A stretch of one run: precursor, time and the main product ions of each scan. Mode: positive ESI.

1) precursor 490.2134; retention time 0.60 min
{102.057, 94};
{129.065, 120};
{141.103, 125};
{153.067, 88};
{169.096, 95};
{171.078, 112};
{172.075, 75};
{173.055, 142};
{189.086, 225};
{197.045, 83};
{197.087, 94};
{199.101, 77};
{203.102, 1000};
{204.110, 140};
{213.082, 82};
{216.091, 123};
{217.081, 468};
{217.113, 134};
{227.064, 232};
{236.126, 86};
{243.108, 86};
{244.089, 165};
{263.088, 83};
{275.138, 100};
{284.158, 95};
{288.117, 77};
{312.163, 75};
{321.164, 87}

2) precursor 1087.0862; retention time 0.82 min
{120.085, 90};
{157.044, 82};
{166.085, 511};
{328.138, 82};
{369.172, 55};
{922.010, 1000};
{923.012, 328};
{924.013, 94}

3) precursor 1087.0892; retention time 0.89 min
{120.080, 64};
{166.085, 208};
{167.089, 50};
{188.077, 74};
{221.096, 80};
{329.180, 114};
{355.183, 75};
{553.949, 70};
{891.631, 83};
{921.720, 79};
{922.011, 1000};
{923.013, 371};
{924.034, 105}

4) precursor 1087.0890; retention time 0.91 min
{120.082, 132};
{131.052, 90};
{166.086, 394};
{167.093, 48};
{367.168, 78};
{655.130, 74};
{656.663, 74};
{696.610, 95};
{805.514, 72};
{918.109, 72};
{921.184, 82};
{922.012, 1000};
{923.010, 427};
{924.019, 119};
{925.039, 62}

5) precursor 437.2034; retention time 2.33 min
{110.074, 144};
{116.991, 146};
{118.065, 140};
{131.082, 172};
{134.085, 142};
{136.075, 536};
{146.061, 135};
{147.044, 185};
{148.056, 133};
{169.061, 156};
{170.063, 156};
{180.073, 176};
{189.955, 181};
{190.956, 142};
{197.126, 160};
{199.107, 156};
{203.103, 1000};
{220.143, 128};
{230.122, 135};
{230.143, 137};
{235.107, 142};
{242.120, 126};
{244.135, 156};
{285.129, 165};
{292.106, 140};
{305.048, 158};
{345.126, 140};
{366.179, 128}

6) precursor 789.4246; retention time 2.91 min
{145.127, 100};
{213.119, 132};
{215.137, 326};
{229.148, 107};
{230.074, 138};
{230.115, 151};
{245.117, 95};
{249.100, 261};
{266.122, 454};
{267.129, 109};
{314.171, 849};
{315.176, 155};
{316.184, 167};
{328.138, 113};
{358.171, 111};
{448.269, 281};
{449.198, 130};
{457.219, 119};
{458.254, 120};
{476.261, 653};
{477.267, 143};
{524.304, 327};
{525.310, 115};
{545.207, 97};
{566.242, 142};
{577.247, 156};
{658.284, 109};
{789.426, 1000}

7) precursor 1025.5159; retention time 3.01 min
{215.137, 39};
{217.115, 30};
{230.113, 552};
{231.116, 60};
{243.131, 38};
{284.166, 31};
{329.189, 80};
{342.201, 41};
{345.193, 31};
{360.185, 36};
{454.225, 33};
{483.453, 32};
{557.362, 44};
{571.309, 1000};
{572.309, 320};
{573.320, 102};
{575.297, 43};
{603.316, 95};
{604.320, 44};
{605.320, 37};
{652.367, 98};
{653.376, 48};
{655.345, 37};
{658.368, 31};
{749.353, 35};
{757.369, 31};
{800.389, 40};
{932.375, 45}

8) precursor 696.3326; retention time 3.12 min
{183.146, 60};
{189.086, 47};
{199.106, 53};
{211.144, 54};
{215.149, 62};
{217.117, 143};
{244.129, 178};
{269.163, 47};
{294.180, 104};
{304.108, 54};
{312.192, 129};
{313.193, 54};
{314.171, 54};
{318.167, 55};
{383.222, 119};
{447.189, 50};
{470.220, 54};
{482.287, 64};
{504.236, 49};
{528.303, 55};
{530.278, 47};
{568.268, 128};
{651.308, 89};
{674.370, 48};
{680.300, 52};
{682.245, 49};
{694.301, 65};
{696.332, 1000}

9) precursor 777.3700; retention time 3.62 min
{136.075, 130};
{163.049, 93};
{167.081, 105};
{203.104, 377};
{209.086, 87};
{211.144, 87};
{212.099, 137};
{217.084, 183};
{229.157, 118};
{256.128, 115};
{316.143, 121};
{327.163, 91};
{331.157, 90};
{340.146, 146};
{341.179, 150};
{411.188, 203};
{440.251, 254};
{472.239, 108};
{490.236, 92};
{546.261, 106};
{574.247, 94};
{575.312, 91};
{579.309, 88};
{664.284, 92};
{755.400, 107};
{775.357, 573};
{775.425, 113};
{777.373, 1000}

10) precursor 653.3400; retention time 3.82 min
{86.096, 52};
{136.077, 51};
{169.131, 55};
{186.122, 55};
{197.129, 59};
{217.131, 54};
{229.154, 1000};
{230.119, 52};
{230.158, 187};
{235.140, 54};
{244.130, 229};
{245.127, 88};
{262.105, 71};
{277.155, 88};
{280.116, 124};
{296.132, 50};
{298.130, 143};
{305.152, 103};
{308.160, 58};
{341.154, 51};
{357.207, 66};
{361.175, 97};
{425.191, 85};
{427.258, 50};
{440.253, 57};
{441.251, 75};
{561.199, 50};
{651.341, 70}

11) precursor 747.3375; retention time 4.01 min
{120.079, 67};
{127.089, 89};
{129.105, 86};
{147.113, 79};
{173.096, 57};
{199.943, 61};
{217.129, 107};
{226.151, 103};
{228.070, 59};
{229.156, 170};
{232.061, 66};
{244.126, 62};
{244.165, 742};
{245.166, 129};
{260.075, 57};
{326.167, 70};
{341.180, 66};
{351.261, 60};
{357.110, 298};
{358.113, 107};
{360.187, 73};
{488.279, 93};
{489.234, 79};
{530.298, 59};
{552.276, 67};
{568.242, 75};
{711.950, 61};
{747.336, 1000}

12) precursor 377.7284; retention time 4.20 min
{85.027, 191};
{100.078, 158};
{110.074, 186};
{129.102, 156};
{136.077, 163};
{166.084, 235};
{169.133, 986};
{180.072, 253};
{195.085, 167};
{197.129, 995};
{215.124, 195};
{235.152, 163};
{247.995, 161};
{263.138, 549};
{289.049, 179};
{294.182, 263};
{295.181, 163};
{296.195, 1000};
{297.199, 428};
{298.212, 158};
{301.144, 163};
{310.148, 249};
{351.168, 161};
{353.676, 158};
{360.198, 198};
{360.234, 177};
{367.271, 428};
{370.130, 202}

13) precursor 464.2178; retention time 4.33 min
{86.096, 259};
{87.041, 163};
{115.057, 168};
{136.072, 212};
{146.095, 165};
{177.129, 205};
{212.129, 165};
{213.085, 158};
{230.167, 161};
{243.095, 173};
{243.142, 323};
{293.248, 158};
{310.212, 165};
{315.002, 173};
{316.942, 170};
{333.155, 242};
{343.672, 165};
{350.721, 156};
{352.231, 165};
{358.144, 449};
{362.156, 158};
{370.673, 158};
{382.177, 188};
{400.180, 190};
{407.673, 1000};
{407.737, 175};
{408.177, 323};
{464.214, 407}

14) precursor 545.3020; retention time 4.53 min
{136.075, 157};
{148.063, 176};
{155.080, 240};
{156.800, 167};
{169.129, 157};
{170.066, 202};
{173.128, 743};
{201.122, 738};
{212.089, 169};
{229.154, 738};
{230.116, 162};
{233.127, 288};
{235.148, 248};
{241.150, 162};
{263.137, 160};
{267.115, 155};
{286.178, 374};
{300.189, 402};
{360.215, 160};
{361.215, 164};
{383.227, 1000};
{399.203, 190};
{433.507, 164};
{463.302, 155};
{478.769, 160};
{530.295, 179};
{531.307, 160};
{534.271, 167}

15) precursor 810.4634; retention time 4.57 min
{135.003, 110};
{158.020, 112};
{169.134, 122};
{204.939, 153};
{230.116, 120};
{268.712, 149};
{273.169, 112};
{330.201, 106};
{331.206, 133};
{360.190, 1000};
{360.928, 131};
{361.195, 312};
{373.188, 145};
{398.428, 106};
{413.180, 147};
{414.094, 106};
{459.252, 116};
{556.324, 133};
{558.624, 114};
{614.367, 147};
{619.136, 110};
{629.607, 112};
{639.276, 110};
{664.721, 116};
{669.454, 108};
{718.938, 120};
{721.199, 114};
{732.389, 108}

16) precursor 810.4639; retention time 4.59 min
{116.071, 116};
{117.038, 127};
{171.130, 108};
{228.136, 108};
{234.108, 142};
{263.134, 135};
{339.759, 127};
{351.098, 135};
{360.191, 1000};
{361.197, 215};
{365.209, 110};
{370.172, 151};
{451.167, 144};
{459.269, 271};
{481.243, 110};
{504.263, 153};
{531.045, 127};
{535.038, 110};
{565.826, 135};
{567.686, 118};
{604.117, 123};
{630.865, 114};
{644.277, 131};
{656.220, 146};
{693.125, 110};
{746.846, 110};
{790.442, 140};
{807.491, 131}

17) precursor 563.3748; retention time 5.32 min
{105.928, 131};
{110.068, 166};
{131.000, 159};
{140.071, 149};
{155.114, 156};
{185.101, 141};
{223.048, 156};
{228.076, 156};
{229.017, 136};
{256.860, 141};
{257.990, 191};
{305.083, 124};
{308.886, 171};
{319.041, 149};
{334.975, 156};
{336.939, 144};
{340.962, 144};
{345.968, 156};
{359.046, 131};
{370.722, 169};
{370.891, 166};
{377.072, 146};
{407.105, 127};
{415.170, 144};
{416.683, 136};
{463.490, 156};
{537.325, 149};
{563.374, 1000}

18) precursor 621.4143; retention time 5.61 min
{130.066, 111};
{149.018, 149};
{151.012, 111};
{216.009, 157};
{275.853, 100};
{277.040, 104};
{277.099, 128};
{287.173, 136};
{288.134, 145};
{289.945, 106};
{290.206, 106};
{347.241, 104};
{353.216, 102};
{399.059, 125};
{414.877, 143};
{417.876, 130};
{424.514, 123};
{425.063, 136};
{460.542, 132};
{460.956, 104};
{463.327, 123};
{488.522, 109};
{513.243, 119};
{528.985, 140};
{536.989, 134};
{540.008, 117};
{551.229, 115};
{621.417, 1000}

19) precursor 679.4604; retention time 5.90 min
{149.032, 86};
{193.086, 77};
{244.126, 81};
{314.163, 84};
{363.099, 75};
{368.888, 82};
{388.876, 92};
{399.031, 96};
{405.042, 120};
{414.895, 91};
{471.136, 72};
{480.031, 92};
{481.553, 101};
{492.763, 79};
{493.054, 77};
{495.255, 115};
{514.032, 79};
{517.034, 89};
{541.902, 72};
{585.178, 81};
{597.054, 86};
{598.069, 92};
{617.080, 79};
{623.005, 84};
{636.951, 99};
{644.433, 74};
{676.437, 74};
{679.459, 1000}

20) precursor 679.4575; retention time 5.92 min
{71.903, 71};
{115.043, 112};
{175.124, 88};
{200.895, 67};
{208.974, 80};
{216.126, 71};
{223.040, 86};
{249.997, 71};
{281.001, 84};
{287.143, 86};
{300.119, 83};
{344.192, 109};
{348.911, 67};
{385.765, 71};
{437.190, 94};
{438.192, 89};
{446.924, 80};
{474.996, 93};
{486.964, 73};
{487.969, 81};
{493.915, 68};
{508.821, 71};
{528.748, 68};
{530.830, 83};
{552.993, 106};
{559.249, 71};
{583.261, 75};
{679.460, 1000}

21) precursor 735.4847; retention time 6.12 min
{70.886, 106};
{115.036, 76};
{139.033, 95};
{151.010, 100};
{202.097, 108};
{203.022, 78};
{273.103, 109};
{279.806, 76};
{294.950, 120};
{321.132, 89};
{360.158, 105};
{385.347, 82};
{427.165, 79};
{437.192, 1000};
{437.243, 98};
{438.194, 404};
{439.206, 141};
{489.142, 87};
{495.799, 81};
{519.858, 81};
{544.989, 109};
{555.804, 81};
{605.153, 81};
{620.304, 76};
{623.834, 100};
{626.065, 78};
{643.162, 79};
{679.071, 82}

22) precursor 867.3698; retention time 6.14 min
{111.109, 22};
{139.850, 23};
{149.018, 23};
{149.934, 23};
{190.956, 28};
{281.138, 28};
{298.765, 23};
{308.097, 24};
{315.143, 27};
{318.083, 24};
{337.257, 24};
{349.196, 23};
{375.749, 27};
{425.067, 24};
{434.662, 25};
{437.191, 44};
{444.490, 29};
{451.255, 28};
{453.072, 23};
{453.166, 1000};
{454.168, 300};
{455.161, 175};
{456.162, 47};
{456.199, 26};
{501.988, 26};
{603.022, 25};
{706.428, 36};
{865.563, 23}

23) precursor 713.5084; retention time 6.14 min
{86.096, 119};
{117.088, 275};
{128.086, 114};
{148.041, 147};
{161.095, 124};
{169.020, 124};
{174.031, 151};
{258.181, 110};
{280.263, 166};
{282.278, 210};
{295.199, 145};
{297.287, 133};
{299.302, 1000};
{300.308, 604};
{364.885, 112};
{412.202, 119};
{437.107, 119};
{437.193, 161};
{438.190, 130};
{465.263, 161};
{471.156, 130};
{507.168, 128};
{510.145, 151};
{519.106, 119};
{535.033, 166};
{584.254, 121};
{592.984, 138};
{609.047, 114}

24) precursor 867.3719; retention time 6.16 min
{157.041, 41};
{179.883, 59};
{252.053, 45};
{260.101, 41};
{292.122, 58};
{326.171, 41};
{361.184, 37};
{365.330, 43};
{373.268, 46};
{421.227, 36};
{430.771, 43};
{437.200, 55};
{450.706, 36};
{453.167, 1000};
{453.265, 52};
{454.171, 264};
{455.164, 130};
{456.115, 39};
{456.155, 80};
{490.135, 47};
{544.969, 42};
{636.549, 62};
{642.088, 54};
{667.049, 36};
{689.074, 40};
{727.013, 43};
{774.117, 49};
{795.058, 36}

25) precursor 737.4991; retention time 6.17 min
{131.002, 94};
{132.106, 126};
{169.022, 94};
{185.128, 128};
{197.165, 112};
{207.010, 104};
{218.147, 124};
{223.940, 112};
{233.172, 108};
{242.188, 116};
{254.143, 96};
{306.282, 128};
{321.246, 108};
{322.965, 118};
{323.309, 98};
{323.384, 116};
{394.221, 118};
{400.080, 96};
{432.853, 118};
{437.193, 750};
{438.198, 253};
{491.131, 102};
{504.302, 116};
{536.395, 112};
{581.413, 124};
{584.033, 110};
{633.213, 102};
{737.497, 1000}

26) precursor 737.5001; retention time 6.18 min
{86.094, 97};
{130.105, 92};
{131.007, 102};
{135.001, 87};
{151.002, 106};
{167.980, 95};
{169.012, 94};
{199.174, 104};
{207.076, 109};
{233.169, 104};
{307.326, 94};
{316.175, 94};
{323.306, 111};
{381.307, 97};
{396.989, 108};
{437.192, 694};
{438.197, 135};
{439.192, 128};
{454.254, 102};
{530.102, 122};
{543.004, 90};
{543.912, 101};
{568.041, 130};
{601.769, 106};
{643.036, 89};
{646.155, 118};
{694.706, 101};
{737.502, 1000}

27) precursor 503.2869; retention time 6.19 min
{89.108, 168};
{126.031, 106};
{148.179, 158};
{159.083, 127};
{200.064, 237};
{206.978, 125};
{214.088, 113};
{219.132, 122};
{226.970, 122};
{236.092, 144};
{251.965, 158};
{255.925, 175};
{278.886, 158};
{283.259, 108};
{311.144, 110};
{333.239, 149};
{337.060, 122};
{339.015, 106};
{340.191, 125};
{342.391, 106};
{379.113, 115};
{384.439, 108};
{399.238, 108};
{402.210, 108};
{421.338, 127};
{457.270, 252};
{458.286, 201};
{503.283, 1000}

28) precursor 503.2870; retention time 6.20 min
{116.041, 109};
{119.043, 107};
{134.938, 113};
{137.066, 94};
{172.122, 124};
{202.108, 128};
{233.039, 113};
{248.958, 134};
{256.005, 161};
{259.836, 94};
{281.132, 96};
{301.176, 115};
{320.962, 99};
{323.917, 107};
{333.889, 92};
{348.161, 96};
{353.179, 111};
{361.012, 101};
{376.988, 117};
{391.928, 99};
{399.248, 143};
{413.257, 126};
{415.232, 103};
{457.277, 405};
{458.270, 166};
{458.318, 166};
{459.136, 128};
{503.283, 1000}

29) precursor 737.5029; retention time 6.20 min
{87.100, 102};
{115.036, 83};
{117.092, 79};
{129.098, 62};
{131.002, 69};
{135.012, 63};
{175.132, 171};
{188.102, 84};
{188.997, 71};
{199.188, 85};
{218.115, 77};
{218.151, 63};
{219.062, 60};
{249.099, 84};
{278.156, 66};
{309.296, 69};
{323.311, 92};
{414.252, 66};
{437.194, 218};
{438.188, 165};
{440.222, 70};
{502.577, 91};
{530.876, 69};
{555.270, 68};
{566.494, 62};
{603.458, 77};
{706.435, 81};
{737.500, 1000}

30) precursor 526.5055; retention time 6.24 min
{87.080, 112};
{163.105, 95};
{176.067, 135};
{184.070, 102};
{186.049, 112};
{188.962, 89};
{215.064, 139};
{229.159, 87};
{230.976, 122};
{258.060, 110};
{272.191, 116};
{273.025, 93};
{325.156, 135};
{340.900, 93};
{355.987, 129};
{359.080, 116};
{413.271, 110};
{428.464, 114};
{435.111, 89};
{437.193, 1000};
{438.196, 178};
{439.980, 104};
{454.420, 102};
{461.302, 151};
{492.979, 106};
{506.287, 102};
{523.468, 141};
{524.240, 104}

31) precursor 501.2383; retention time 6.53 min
{121.059, 115};
{149.010, 109};
{182.143, 140};
{273.047, 119};
{297.886, 111};
{301.182, 193};
{316.744, 125};
{317.146, 370};
{317.177, 113};
{327.152, 128};
{335.152, 1000};
{336.159, 123};
{352.928, 105};
{353.108, 111};
{353.162, 732};
{353.231, 132};
{355.881, 119};
{369.086, 107};
{375.268, 136};
{380.865, 105};
{388.663, 113};
{391.070, 109};
{409.189, 908};
{410.191, 128};
{411.200, 174};
{412.090, 121};
{417.253, 149};
{433.027, 109}

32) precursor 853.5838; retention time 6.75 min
{117.092, 162};
{118.092, 174};
{138.146, 121};
{149.008, 94};
{174.990, 151};
{185.039, 121};
{233.169, 108};
{291.213, 110};
{338.010, 94};
{385.921, 117};
{427.313, 101};
{486.916, 176};
{518.350, 98};
{562.205, 133};
{567.236, 130};
{595.199, 96};
{610.908, 137};
{618.533, 126};
{630.221, 98};
{716.163, 110};
{754.509, 128};
{757.483, 110};
{793.033, 103};
{801.024, 110};
{807.976, 110};
{808.988, 103};
{822.398, 98};
{853.588, 1000}

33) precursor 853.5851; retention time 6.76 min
{115.034, 80};
{134.998, 78};
{151.009, 80};
{161.020, 107};
{175.130, 99};
{233.170, 73};
{277.010, 72};
{337.279, 70};
{342.056, 65};
{349.315, 83};
{359.170, 67};
{367.880, 68};
{432.890, 91};
{463.255, 83};
{531.489, 68};
{573.184, 88};
{589.185, 70};
{633.223, 99};
{668.333, 67};
{691.283, 86};
{739.524, 81};
{747.035, 84};
{814.963, 72};
{837.096, 73};
{837.183, 76};
{851.056, 78};
{851.682, 88};
{853.589, 1000}

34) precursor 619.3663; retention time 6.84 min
{133.090, 85};
{136.072, 96};
{151.024, 80};
{188.077, 90};
{195.105, 87};
{243.009, 63};
{254.106, 85};
{325.966, 90};
{341.314, 66};
{349.208, 71};
{364.958, 65};
{366.969, 73};
{373.115, 93};
{383.126, 74};
{395.940, 85};
{395.967, 76};
{437.273, 70};
{445.904, 63};
{457.280, 70};
{502.233, 66};
{502.282, 68};
{515.322, 85};
{516.961, 100};
{531.049, 71};
{544.932, 68};
{573.357, 110};
{575.347, 85};
{619.365, 1000}

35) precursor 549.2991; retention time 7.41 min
{86.906, 68};
{125.095, 69};
{138.144, 103};
{153.120, 67};
{177.039, 60};
{208.058, 83};
{215.103, 86};
{226.844, 55};
{233.109, 167};
{234.118, 91};
{248.212, 83};
{256.113, 54};
{260.204, 58};
{263.124, 55};
{267.986, 59};
{275.118, 60};
{341.204, 64};
{359.227, 65};
{373.100, 97};
{378.831, 55};
{379.169, 1000};
{379.276, 91};
{380.175, 171};
{381.171, 111};
{421.436, 79};
{533.237, 65};
{546.479, 57};
{547.377, 63}

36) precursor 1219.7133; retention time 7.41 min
{171.065, 33};
{189.156, 37};
{259.205, 38};
{301.147, 35};
{335.220, 47};
{359.286, 41};
{360.273, 64};
{459.229, 40};
{470.320, 38};
{475.192, 40};
{524.305, 35};
{527.322, 68};
{528.326, 66};
{529.315, 34};
{531.329, 33};
{579.551, 35};
{671.030, 36};
{686.052, 33};
{692.366, 33};
{713.390, 35};
{713.563, 35};
{715.387, 1000};
{715.549, 48};
{715.642, 37};
{716.392, 506};
{717.388, 188};
{718.401, 32};
{956.406, 32}

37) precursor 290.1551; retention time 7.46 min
{79.976, 122};
{95.080, 145};
{97.070, 149};
{111.023, 175};
{125.966, 141};
{130.051, 119};
{139.005, 124};
{144.077, 136};
{156.820, 177};
{166.028, 145};
{171.030, 188};
{175.059, 154};
{176.071, 122};
{188.945, 109};
{189.076, 109};
{198.107, 147};
{199.065, 113};
{203.073, 117};
{205.104, 130};
{209.077, 128};
{219.011, 119};
{227.091, 181};
{245.155, 130};
{263.114, 111};
{263.150, 109};
{273.176, 124};
{288.192, 1000};
{288.250, 151}

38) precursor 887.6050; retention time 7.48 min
{129.098, 82};
{153.125, 55};
{178.128, 74};
{212.092, 71};
{224.151, 97};
{227.183, 59};
{311.260, 59};
{313.079, 75};
{364.286, 57};
{366.026, 67};
{383.208, 57};
{402.354, 85};
{420.930, 70};
{455.299, 1000};
{455.359, 81};
{456.302, 738};
{457.306, 192};
{459.297, 56};
{482.212, 65};
{527.305, 53};
{528.317, 87};
{549.298, 75};
{563.252, 76};
{563.323, 53};
{691.258, 63};
{697.150, 70};
{737.367, 67};
{795.004, 57}

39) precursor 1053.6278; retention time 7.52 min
{189.076, 103};
{229.791, 97};
{379.169, 87};
{380.152, 83};
{391.270, 101};
{493.244, 81};
{527.316, 121};
{542.694, 86};
{543.259, 105};
{549.297, 1000};
{550.297, 449};
{551.316, 81};
{552.300, 89};
{564.281, 81};
{663.215, 87};
{663.250, 78};
{700.829, 81};
{711.277, 101};
{832.135, 89};
{851.282, 95};
{884.215, 87};
{885.125, 80};
{898.137, 121};
{939.891, 89};
{971.143, 83};
{996.891, 86};
{1017.381, 97};
{1049.635, 103}

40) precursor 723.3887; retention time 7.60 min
{95.088, 153};
{177.068, 102};
{251.044, 128};
{312.847, 112};
{369.155, 102};
{369.388, 102};
{379.159, 105};
{399.289, 102};
{407.197, 114};
{439.192, 135};
{507.200, 123};
{525.227, 1000};
{525.285, 200};
{525.325, 102};
{526.225, 291};
{527.236, 144};
{528.244, 102};
{541.425, 170};
{546.214, 140};
{551.323, 109};
{553.256, 635};
{554.270, 167};
{569.188, 114};
{580.331, 105};
{661.368, 109};
{685.088, 128};
{685.444, 221};
{723.385, 828}

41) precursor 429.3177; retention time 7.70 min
{98.973, 76};
{118.086, 117};
{118.949, 70};
{123.080, 72};
{131.000, 110};
{136.933, 112};
{161.015, 65};
{172.974, 74};
{173.013, 79};
{173.130, 81};
{173.982, 113};
{176.061, 88};
{209.097, 88};
{232.981, 122};
{233.145, 97};
{251.968, 86};
{256.135, 103};
{256.268, 65};
{259.080, 81};
{261.164, 67};
{347.153, 76};
{368.353, 68};
{371.170, 79};
{375.291, 101};
{381.249, 83};
{382.201, 67};
{391.990, 104};
{429.316, 1000}

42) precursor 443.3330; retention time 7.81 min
{123.045, 100};
{123.122, 116};
{124.123, 83};
{164.132, 166};
{188.050, 89};
{212.019, 95};
{219.176, 104};
{226.144, 129};
{240.967, 118};
{270.185, 120};
{282.189, 91};
{283.266, 222};
{284.266, 77};
{284.296, 79};
{297.207, 112};
{301.123, 120};
{303.030, 112};
{306.260, 106};
{341.314, 98};
{366.048, 110};
{376.327, 95};
{386.174, 81};
{431.117, 73};
{440.296, 127};
{440.402, 73};
{441.323, 96};
{441.448, 114};
{443.333, 1000}

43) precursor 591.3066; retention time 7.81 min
{104.995, 131};
{116.997, 106};
{147.003, 110};
{165.142, 86};
{172.041, 104};
{173.130, 98};
{191.030, 96};
{199.135, 92};
{210.970, 100};
{233.110, 84};
{236.177, 86};
{311.319, 98};
{313.948, 92};
{339.176, 137};
{341.964, 104};
{361.157, 108};
{364.976, 84};
{421.178, 1000};
{422.182, 251};
{422.268, 135};
{462.266, 94};
{493.243, 125};
{498.457, 94};
{505.034, 108};
{573.764, 117};
{584.244, 100};
{588.369, 133};
{591.309, 170}

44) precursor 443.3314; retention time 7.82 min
{95.045, 47};
{97.066, 47};
{123.120, 177};
{135.113, 51};
{138.071, 95};
{151.107, 64};
{161.206, 95};
{176.067, 88};
{194.114, 66};
{223.111, 57};
{229.116, 61};
{243.231, 66};
{283.264, 76};
{297.138, 44};
{313.202, 57};
{313.976, 59};
{315.200, 94};
{338.342, 56};
{340.323, 75};
{341.325, 56};
{342.328, 47};
{367.095, 75};
{412.162, 70};
{418.433, 66};
{440.396, 69};
{441.252, 82};
{441.398, 75};
{443.332, 1000}

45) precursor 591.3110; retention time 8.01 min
{104.992, 141};
{106.920, 132};
{140.931, 134};
{174.066, 122};
{176.065, 97};
{242.851, 92};
{244.906, 109};
{245.121, 95};
{283.118, 103};
{327.339, 88};
{338.342, 101};
{361.151, 95};
{379.164, 116};
{394.932, 97};
{403.312, 86};
{410.175, 118};
{415.057, 101};
{421.182, 1000};
{421.234, 90};
{432.767, 116};
{449.323, 137};
{459.319, 107};
{468.972, 86};
{473.010, 88};
{477.265, 90};
{496.486, 141};
{589.389, 99};
{591.318, 99}

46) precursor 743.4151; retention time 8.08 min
{132.849, 173};
{132.985, 189};
{135.007, 178};
{181.163, 134};
{189.080, 199};
{196.003, 171};
{211.138, 354};
{253.109, 129};
{254.147, 124};
{276.177, 158};
{326.240, 127};
{357.115, 586};
{357.880, 132};
{358.125, 132};
{388.296, 129};
{407.290, 176};
{409.291, 501};
{545.256, 318};
{546.261, 214};
{550.446, 127};
{555.350, 194};
{556.370, 145};
{579.551, 129};
{599.168, 134};
{639.372, 142};
{727.041, 129};
{741.410, 222};
{743.411, 1000}

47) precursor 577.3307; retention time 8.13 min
{90.977, 49};
{104.992, 78};
{107.963, 54};
{117.097, 40};
{139.084, 36};
{147.007, 50};
{149.020, 73};
{167.162, 41};
{184.944, 37};
{215.096, 46};
{233.119, 50};
{241.088, 44};
{243.133, 48};
{260.271, 56};
{261.140, 74};
{270.053, 41};
{324.938, 50};
{326.204, 94};
{379.169, 1000};
{380.181, 172};
{381.170, 39};
{389.209, 43};
{407.202, 428};
{408.203, 167};
{409.197, 41};
{487.328, 51};
{573.670, 44};
{577.326, 152}

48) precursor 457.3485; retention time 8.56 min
{93.060, 125};
{141.127, 58};
{174.129, 95};
{200.994, 107};
{202.804, 62};
{211.129, 91};
{234.184, 70};
{259.202, 99};
{279.072, 105};
{285.975, 97};
{353.232, 84};
{357.383, 84};
{385.180, 51};
{399.314, 64};
{413.241, 99};
{421.294, 78};
{441.315, 53};
{455.179, 93};
{457.349, 1000}

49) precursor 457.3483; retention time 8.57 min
{113.096, 75};
{151.112, 88};
{153.096, 90};
{164.105, 138};
{179.074, 73};
{184.893, 79};
{207.010, 83};
{277.120, 90};
{358.934, 112};
{371.251, 101};
{401.167, 79};
{411.264, 92};
{421.086, 53};
{441.274, 132};
{454.433, 79};
{455.268, 92};
{455.539, 103};
{457.349, 1000}

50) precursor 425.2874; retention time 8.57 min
{95.084, 108};
{96.923, 127};
{123.122, 112};
{129.105, 147};
{155.072, 93};
{199.958, 75};
{217.200, 93};
{248.249, 96};
{283.299, 52};
{286.840, 68};
{293.130, 77};
{301.127, 116};
{302.163, 79};
{311.278, 60};
{324.336, 83};
{340.155, 112};
{373.342, 54};
{381.300, 85};
{385.129, 81};
{385.282, 89};
{409.339, 56};
{422.380, 93};
{423.275, 68};
{425.291, 1000}

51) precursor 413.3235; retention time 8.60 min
{147.117, 115};
{154.049, 89};
{165.089, 63};
{167.973, 104};
{172.057, 75};
{185.898, 77};
{193.158, 80};
{208.018, 77};
{225.097, 82};
{231.219, 73};
{245.050, 82};
{246.920, 70};
{313.203, 73};
{327.020, 102};
{342.867, 42};
{371.152, 62};
{413.322, 1000}

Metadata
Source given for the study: Homo sapiens
Mass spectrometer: maXis
Preparation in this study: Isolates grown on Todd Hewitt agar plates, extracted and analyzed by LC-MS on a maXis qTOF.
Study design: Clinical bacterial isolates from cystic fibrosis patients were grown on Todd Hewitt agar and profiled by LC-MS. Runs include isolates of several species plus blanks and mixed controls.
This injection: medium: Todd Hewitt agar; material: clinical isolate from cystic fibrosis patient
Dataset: CF Strains Todd Hewitt Agar
Tags: Cystic fibrosis, bacterial isolates
MassIVE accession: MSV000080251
